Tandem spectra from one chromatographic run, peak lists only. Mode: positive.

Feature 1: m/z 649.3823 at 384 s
m/e	intensity
177.124	10
319.223	3
335.188	3
337.234	100
338.237	15
339.243	2
353.199	3

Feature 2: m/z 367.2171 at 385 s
m/e	intensity
153.018	3
172.113	3
174.153	4
177.126	6
185.079	4
186.111	3
195.137	3
199.765	3
207.099	100
208.100	16
209.056	4
209.102	3
211.061	3
211.093	3
213.108	7
214.029	4
215.038	4
215.084	3
230.072	3
236.137	3
241.049	3
243.207	4
297.038	3
319.225	16
320.224	6
328.135	3
337.230	4
365.137	3

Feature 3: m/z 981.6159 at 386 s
m/e	intensity
188.079	9
211.064	48
212.065	6
217.076	10
225.080	4
229.074	48
243.091	7
247.085	18
247.112	5
335.189	68
336.194	11
341.204	8
353.199	61
354.204	18
359.216	36
371.208	17
372.172	4
372.213	5
383.171	26
384.175	5
507.298	25
508.305	7
631.425	6
667.445	100
668.446	35
669.448	13
670.449	5
673.463	15

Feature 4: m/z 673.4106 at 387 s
m/e	intensity
103.982	4
131.007	3
135.978	2
145.022	4
146.027	3
159.040	5
188.077	5
213.046	2
217.081	12
218.086	2
289.130	2
301.185	3
314.219	2
341.204	8
342.213	5
359.166	3
359.216	100
360.221	16
360.280	3
361.156	4
361.183	2
361.221	4
375.208	2
383.183	3
409.200	3
415.163	3
508.317	3
558.370	2

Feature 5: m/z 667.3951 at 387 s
m/e	intensity
155.986	9
167.008	9
181.052	15
199.040	10
199.065	12
211.063	85
212.066	23
213.084	9
229.075	66
231.087	10
243.087	15
247.087	47
323.185	13
335.189	100
336.189	29
353.198	92
354.205	23
365.200	10
371.207	31
372.214	28
383.174	27
384.172	18
389.240	13
475.295	10
507.294	10
523.263	15
526.094	10
648.391	11

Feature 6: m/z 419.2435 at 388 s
m/e	intensity
107.973	22
122.070	22
141.028	23
141.094	26
143.084	22
155.071	26
155.105	25
177.104	26
177.126	33
184.105	25
205.124	25
219.027	25
239.149	25
279.085	24
320.225	24
335.205	27
336.693	30
337.234	100
338.239	64
339.237	24
341.214	25
359.215	29
375.212	24
383.203	24
403.171	46
403.352	49
405.373	28
417.267	29

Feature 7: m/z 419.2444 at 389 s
m/e	intensity
107.086	30
133.105	30
171.107	30
185.135	29
197.054	30
207.097	33
217.020	25
229.070	30
253.132	28
263.126	25
289.073	26
293.148	35
294.936	30
295.045	29
331.249	26
334.182	30
337.240	52
338.231	100
341.207	35
342.200	30
355.964	28
371.210	27
395.133	29
403.712	32
416.235	29
417.172	47
417.237	33

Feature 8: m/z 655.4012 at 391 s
m/e	intensity
207.098	68
208.102	28
209.104	6
319.224	4
320.231	4
337.235	100
337.321	2
338.239	54
339.180	2
339.239	14
340.246	2
341.205	26
342.207	11
359.218	6
360.220	3
361.161	3
363.249	3
653.393	3
653.444	2

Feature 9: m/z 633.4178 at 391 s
m/e	intensity
207.099	6
319.225	100
320.227	24
321.228	3
337.233	14
338.238	2

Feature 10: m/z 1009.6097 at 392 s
m/e	intensity
184.981	13
217.081	16
228.072	18
229.076	38
231.056	10
245.074	22
247.102	10
257.071	9
257.105	9
324.070	10
341.205	40
342.212	29
359.213	29
363.236	10
378.252	10
381.199	29
485.891	10
552.278	10
565.302	17
674.378	10
677.450	9
693.446	11
694.407	13
695.323	9
695.440	100
696.446	44
697.446	32
699.485	19

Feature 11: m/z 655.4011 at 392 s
m/e	intensity
195.102	2
207.099	93
208.103	23
209.106	6
319.222	6
320.229	3
337.235	100
338.238	54
339.239	16
340.245	3
341.206	48
342.209	12
359.216	6
363.249	4

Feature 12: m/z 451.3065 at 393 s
m/e	intensity
97.068	12
135.120	16
145.098	16
170.160	13
171.114	14
183.137	63
184.143	15
187.151	13
215.142	13
245.227	14
251.237	24
263.240	21
279.231	25
280.238	14
285.223	22
297.247	13
307.259	19
353.197	14
380.307	16
397.307	20
399.324	16
415.322	36
416.326	25
417.328	17
433.330	100
434.332	34
435.344	32
436.350	12

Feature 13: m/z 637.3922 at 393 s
m/e	intensity
207.097	13
208.100	4
230.075	2
319.224	100
320.227	80
321.231	17
335.190	4
337.234	16
338.241	10
339.244	3
341.206	16
342.207	3
493.302	2

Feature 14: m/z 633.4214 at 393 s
m/e	intensity
207.099	7
319.224	100
320.228	26
321.229	3
337.234	13
338.239	4
341.205	3

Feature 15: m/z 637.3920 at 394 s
m/e	intensity
151.077	2
207.098	3
319.224	100
320.227	56
321.230	13
322.240	5
337.233	16
338.237	8
339.245	3
341.205	26
342.207	3
617.440	4
618.439	2
635.432	2
635.523	2

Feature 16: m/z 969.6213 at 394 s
m/e	intensity
91.112	8
226.956	8
229.083	7
337.195	12
338.227	9
339.183	11
340.199	8
341.206	100
342.203	26
354.201	13
359.214	11
371.195	9
372.219	7
381.201	8
441.299	7
450.189	7
529.286	7
631.426	8
653.406	14
653.473	7
654.405	12
655.450	57
656.409	10
656.455	17
658.462	7
659.429	22
660.417	7
674.518	9

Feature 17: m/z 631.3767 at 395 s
m/e	intensity
168.008	5
178.125	5
207.099	4
226.950	4
259.895	5
281.003	4
302.146	4
309.223	4
319.224	100
319.285	6
320.227	18
321.227	9
330.171	4
335.189	22
335.220	5
336.203	5
337.229	8
338.244	7
341.209	6
353.194	21
371.212	7
410.196	4
414.232	4
419.188	5
429.263	4
449.176	4
465.213	5
543.193	4

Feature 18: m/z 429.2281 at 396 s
m/e	intensity
138.986	7
147.133	5
158.965	5
185.130	5
226.953	5
229.082	5
285.024	4
291.172	6
309.219	12
322.189	5
327.238	4
331.369	4
341.206	8
343.236	5
357.829	4
364.284	5
369.178	5
369.241	100
370.184	6
370.244	32
371.246	5
387.238	8
410.260	6
415.262	5
426.258	5
427.187	5
427.234	4
427.393	5

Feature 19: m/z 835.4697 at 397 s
m/e	intensity
309.220	2
369.239	68
370.242	22
371.246	3
429.261	100
430.265	26
431.270	4

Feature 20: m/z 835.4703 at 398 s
m/e	intensity
309.220	4
369.241	76
370.243	17
371.243	3
429.262	100
430.264	33
431.266	5

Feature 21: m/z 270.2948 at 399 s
m/e	intensity
105.074	23
109.101	22
119.085	55
121.099	56
131.084	46
133.100	50
143.084	29
145.100	77
147.116	39
149.135	21
157.101	51
159.117	62
161.132	42
171.118	58
173.131	98
174.134	38
175.149	21
176.141	21
184.124	21
185.132	80
187.147	34
190.164	23
199.149	51
213.165	100
214.164	51
223.039	27
227.182	38
251.195	21

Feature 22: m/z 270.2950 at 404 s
m/e	intensity
105.069	33
109.099	34
119.086	39
129.069	36
131.086	100
133.101	56
143.081	38
145.014	38
145.102	36
147.117	53
156.100	37
158.110	42
158.963	45
161.131	47
169.092	35
170.953	37
171.117	53
173.135	57
175.150	34
185.134	44
191.958	36
199.107	33
199.144	56
201.167	33
213.162	46
219.245	34
227.189	45
235.089	34

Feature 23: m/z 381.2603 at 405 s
m/e	intensity
94.064	10
107.969	9
120.040	10
127.027	10
136.113	30
137.116	11
178.158	16
213.104	54
214.105	21
250.148	12
254.152	9
254.962	11
255.149	58
282.168	11
297.198	33
298.199	21
301.130	10
306.207	10
307.175	11
323.132	11
337.910	12
338.869	11
339.243	100
339.371	9
340.244	17
341.214	9
364.261	9
379.201	9

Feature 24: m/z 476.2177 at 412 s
m/e	intensity
115.054	46
122.066	47
143.086	42
149.094	52
162.089	55
164.074	43
168.159	43
191.103	82
192.114	68
199.058	42
227.090	60
229.089	45
231.002	46
250.063	47
250.182	62
270.995	52
272.212	42
278.725	48
312.229	42
341.060	63
341.994	58
352.892	46
394.231	100
441.515	65
456.046	46
473.337	71
474.334	54
474.365	43

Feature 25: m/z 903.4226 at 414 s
m/e	intensity
426.259	2
462.238	100
463.242	25
464.236	33
465.239	12

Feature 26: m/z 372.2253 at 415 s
m/e	intensity
105.079	34
106.069	55
126.091	35
127.056	34
135.072	30
145.062	30
146.095	35
148.080	35
149.096	89
161.095	30
162.089	50
164.074	30
164.108	30
165.103	30
167.144	30
177.083	33
178.158	34
179.088	34
180.143	37
213.156	30
258.148	55
272.164	45
292.201	34
322.220	49
340.223	100
341.225	42
343.169	38
354.366	34

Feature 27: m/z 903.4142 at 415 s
m/e	intensity
462.237	100
463.239	26
464.235	38
465.236	11
466.236	5

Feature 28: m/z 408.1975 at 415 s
m/e	intensity
117.069	5
128.025	9
130.021	4
134.094	6
144.081	5
145.067	4
147.078	2
149.093	4
162.091	25
163.074	5
163.093	5
164.080	3
164.106	2
180.056	13
181.039	5
182.054	6
183.041	4
198.068	17
200.071	3
230.153	3
272.163	5
281.191	3
340.227	8
341.230	3
342.231	2
372.252	100
373.256	31
374.257	8

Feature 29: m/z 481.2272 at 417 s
m/e	intensity
134.096	7
158.960	7
163.074	6
176.104	8
177.117	9
184.010	7
191.112	8
194.115	6
195.102	6
204.102	6
208.135	8
213.089	7
219.171	7
224.158	7
226.952	7
229.076	7
249.837	6
250.174	6
309.212	6
342.207	6
353.883	6
380.247	6
394.239	11
421.276	6
435.485	7
458.945	6
478.254	100
479.251	63

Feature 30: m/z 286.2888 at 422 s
m/e	intensity
111.116	28
123.115	17
129.133	17
133.116	18
151.975	19
152.983	18
180.815	17
211.208	21
217.126	25
229.099	25
233.991	18
235.870	18
243.135	20
270.249	18
272.137	22
274.123	18
284.114	18
284.329	100

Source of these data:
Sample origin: Cyanobacteria
MS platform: maXis
Preparation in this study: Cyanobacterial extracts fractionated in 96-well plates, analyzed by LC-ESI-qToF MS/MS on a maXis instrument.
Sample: method: LC-ESI-qToF MS/MS, maXis
Title: Cyanobacteria
Repository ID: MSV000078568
